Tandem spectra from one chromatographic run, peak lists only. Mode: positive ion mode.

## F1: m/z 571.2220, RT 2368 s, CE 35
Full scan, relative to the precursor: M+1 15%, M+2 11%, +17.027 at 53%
mass_to_charge = np.array([553.170, 376.891, 395.079, 552.381, 545.314, 485.425, 388.041, 517.299, 424.871, 450.446, 554.022, 441.462, 543.201, 359.242, 526.255, 340.788, 407.098, 305.175, 230.977, 212.890, 297.042, 509.343, 527.406, 371.169, 425.499, 442.388, 341.727, 544.446, 355.175, 438.516, 554.648, 308.249, 473.313, 498.478, 370.272, 471.342])
int = np.array([100, 86, 54, 50, 36, 30, 29, 25, 24, 21, 19, 18, 18, 17, 17, 17, 15, 15, 14, 14, 14, 13, 12, 12, 12, 11, 11, 11, 10, 10, 10, 10, 9, 9, 9, 9])

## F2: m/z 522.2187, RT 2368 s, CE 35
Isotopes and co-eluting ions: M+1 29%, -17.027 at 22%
mass_to_charge = np.array([163.020, 503.652, 504.379, 325.154, 360.438, 343.163, 303.050, 378.111, 247.093, 393.144, 234.247, 419.427, 257.015, 431.706, 478.311, 288.916, 512.519, 486.300, 229.069, 457.463, 341.025, 468.432, 448.745, 485.301, 416.286, 462.187, 440.425, 456.819, 505.376, 191.134, 307.372, 494.681, 320.745, 204.974, 298.906, 176.998])
int = np.array([100, 71, 54, 52, 26, 23, 18, 17, 16, 15, 12, 11, 10, 9, 9, 8, 8, 7, 7, 7, 7, 7, 7, 6, 6, 6, 6, 6, 6, 6, 5, 5, 5, 5, 5, 5])

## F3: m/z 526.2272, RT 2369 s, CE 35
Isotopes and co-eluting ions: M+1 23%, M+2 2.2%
mass_to_charge = np.array([351.161, 364.345, 491.959, 509.293, 365.171, 491.044, 452.167, 490.040, 508.334, 342.327, 349.185, 341.144, 363.385, 480.938, 462.764, 518.165, 440.350, 424.241, 257.100, 454.308, 245.270, 367.063, 366.318, 348.175, 200.908, 512.295, 456.954, 378.992, 497.031, 186.853, 382.240, 362.303, 279.136, 435.337, 202.056, 194.182])
int = np.array([100, 29, 28, 23, 21, 17, 16, 14, 13, 10, 7, 6, 6, 6, 6, 6, 5, 5, 5, 5, 4, 4, 4, 4, 4, 4, 4, 3, 3, 3, 3, 3, 3, 2, 2, 2])

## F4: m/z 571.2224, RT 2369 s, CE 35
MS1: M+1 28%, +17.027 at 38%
mass_to_charge = np.array([376.837, 553.276, 552.394, 359.210, 450.455, 395.128, 308.128, 231.133, 525.243, 534.989, 424.467, 389.209, 548.023, 441.232, 402.737, 455.185, 234.106, 524.342, 406.949, 562.284, 442.033, 236.878, 543.631, 559.683, 477.411, 393.464, 483.669, 274.315, 425.178, 484.452, 517.305, 426.318, 440.222, 374.798, 323.362, 527.097])
int = np.array([100, 61, 49, 41, 40, 33, 31, 24, 22, 21, 17, 17, 17, 16, 15, 14, 12, 12, 12, 12, 11, 11, 10, 10, 10, 9, 9, 9, 9, 9, 8, 8, 8, 8, 8, 7])

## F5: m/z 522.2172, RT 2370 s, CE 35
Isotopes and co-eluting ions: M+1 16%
mass_to_charge = np.array([163.064, 360.050, 504.056, 325.117, 342.770, 307.141, 342.012, 512.822, 247.163, 303.215, 441.485, 341.008, 491.355, 378.137, 402.759, 380.316, 384.146, 235.278, 502.199, 338.758, 482.138, 336.318, 392.933, 492.497, 499.581, 351.046, 295.159, 304.327, 405.293, 476.357, 487.226, 505.357, 416.192, 459.052, 513.467, 221.217])
int = np.array([100, 56, 55, 45, 41, 25, 21, 21, 15, 13, 13, 11, 11, 10, 10, 10, 10, 10, 9, 9, 8, 8, 8, 8, 8, 8, 8, 7, 7, 7, 7, 7, 6, 6, 6, 5])

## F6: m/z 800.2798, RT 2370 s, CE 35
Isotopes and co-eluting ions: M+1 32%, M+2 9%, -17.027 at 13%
mass_to_charge = np.array([393.025, 410.736, 411.834, 319.338, 375.052, 441.259, 248.914, 459.115, 356.961, 231.189, 273.251, 625.479, 552.472, 570.045, 301.106, 286.181, 394.233, 782.453, 537.000, 753.591, 672.418, 440.461, 460.241, 554.687, 663.322, 681.496, 358.240, 404.850, 757.668, 320.058, 279.283, 352.721, 253.134, 677.595, 406.205, 783.381])
int = np.array([100, 69, 57, 55, 53, 53, 51, 48, 41, 30, 25, 21, 20, 20, 18, 18, 18, 18, 18, 17, 17, 16, 16, 16, 15, 15, 15, 14, 14, 13, 13, 12, 12, 11, 11, 11])

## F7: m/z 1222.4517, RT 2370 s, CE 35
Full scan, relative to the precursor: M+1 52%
mass_to_charge = np.array([1090.127, 990.038, 978.193, 878.244, 1091.238, 991.175, 890.228, 879.370, 766.091, 778.168, 979.218, 866.026, 1197.765, 1134.480, 891.086, 646.184, 910.438, 970.468, 1172.744, 662.253, 959.368, 980.042, 958.025, 532.526, 702.154, 554.041, 908.378, 1047.005, 755.736, 1203.446, 999.098, 746.020, 858.162, 866.881, 779.294, 574.750])
int = np.array([100, 43, 39, 28, 23, 18, 14, 11, 8, 7, 7, 7, 5, 4, 4, 4, 3, 3, 3, 3, 3, 2, 2, 2, 2, 2, 2, 2, 2, 2, 2, 1, 1, 1, 1, 1])

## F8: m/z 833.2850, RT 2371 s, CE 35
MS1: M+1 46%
mass_to_charge = np.array([703.428, 355.061, 767.563, 356.349, 704.373, 789.093, 502.887, 815.223, 802.699, 741.421, 552.170, 751.428, 776.511, 635.425, 429.065, 642.518, 656.545, 282.069, 267.005, 508.282, 476.405, 797.348, 248.907, 615.080, 686.744, 425.261, 581.391, 504.074, 430.262, 522.599, 667.606, 785.493, 324.365, 299.323, 677.843, 816.057])
int = np.array([100, 93, 82, 73, 60, 58, 51, 47, 45, 42, 42, 36, 35, 35, 34, 32, 32, 30, 29, 28, 28, 27, 26, 26, 25, 25, 25, 24, 23, 23, 23, 21, 21, 20, 20, 19])

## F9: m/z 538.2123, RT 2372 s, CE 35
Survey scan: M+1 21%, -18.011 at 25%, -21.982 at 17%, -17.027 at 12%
mass_to_charge = np.array([520.400, 494.342, 409.192, 358.731, 519.479, 311.176, 376.017, 313.150, 382.427, 521.320, 356.249, 528.611, 484.112, 492.201, 511.017, 227.264, 374.370, 529.945, 357.152, 503.206, 506.686, 383.661, 471.423, 504.908, 334.309, 433.675, 436.185, 307.046, 416.225, 395.862, 417.190, 208.973, 317.162, 391.060, 474.031, 322.351])
int = np.array([100, 40, 31, 26, 25, 21, 21, 17, 16, 14, 13, 12, 11, 11, 11, 10, 10, 10, 9, 9, 9, 8, 8, 8, 8, 7, 7, 7, 7, 6, 6, 6, 6, 6, 6, 6])

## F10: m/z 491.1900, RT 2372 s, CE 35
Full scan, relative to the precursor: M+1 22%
mass_to_charge = np.array([475.125, 331.138, 330.130, 325.263, 363.196, 161.975, 342.256, 163.155, 289.180, 433.121, 456.391, 179.021, 483.826, 164.071, 407.208, 448.261, 355.319, 346.354, 444.885, 364.196, 313.203, 323.239, 457.424, 449.351, 299.234, 446.294, 195.003, 334.000, 465.350, 309.269, 313.835, 366.411, 324.265, 367.266, 242.219, 187.175])
int = np.array([100, 15, 12, 11, 10, 8, 7, 6, 6, 5, 5, 5, 4, 4, 4, 4, 4, 4, 4, 3, 3, 3, 3, 3, 3, 2, 2, 2, 2, 2, 2, 2, 2, 2, 2, 2])

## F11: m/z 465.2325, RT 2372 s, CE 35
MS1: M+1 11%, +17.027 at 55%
mass_to_charge = np.array([447.220, 446.285, 295.175, 429.283, 303.171, 456.461, 387.404, 419.300, 421.275, 326.310, 336.144, 299.277, 153.015, 402.314, 267.148, 343.700, 334.967, 258.902, 435.680, 171.003, 405.441, 289.173, 428.291, 374.402, 309.054, 452.113, 394.047, 383.189, 274.294, 424.368, 174.100, 177.170, 253.273, 317.176, 359.165, 420.098])
int = np.array([100, 42, 17, 15, 14, 12, 10, 10, 10, 10, 9, 9, 8, 8, 8, 7, 7, 7, 7, 6, 6, 5, 5, 5, 4, 4, 4, 4, 4, 4, 4, 4, 3, 3, 3, 3])

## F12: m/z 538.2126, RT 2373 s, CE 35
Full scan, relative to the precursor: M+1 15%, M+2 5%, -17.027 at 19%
mass_to_charge = np.array([520.416, 519.574, 359.068, 501.008, 376.277, 502.809, 521.377, 476.560, 244.177, 357.427, 317.056, 311.214, 328.062, 490.256, 452.460, 252.814, 329.037, 167.167, 409.306, 508.431, 325.167, 500.311, 468.984, 493.826, 398.177, 400.447, 373.226, 347.897, 287.252, 340.002, 351.194, 395.109, 531.853, 446.461, 316.352, 406.242])
int = np.array([100, 29, 21, 18, 18, 18, 16, 15, 11, 10, 10, 10, 9, 8, 8, 8, 8, 8, 7, 7, 7, 7, 7, 6, 6, 5, 5, 5, 5, 5, 5, 4, 4, 4, 4, 4])

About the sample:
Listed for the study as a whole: Petroselinum crispum, blank sample
Instrument: LTQ-FT (Thermo Fisher Scientific)
Sample: tissue: root; treatment: cultivation shelf grown; organism: Petroselinum crispum; cultivar: Paramount
Project: LC-MS analysis of parsley
Repository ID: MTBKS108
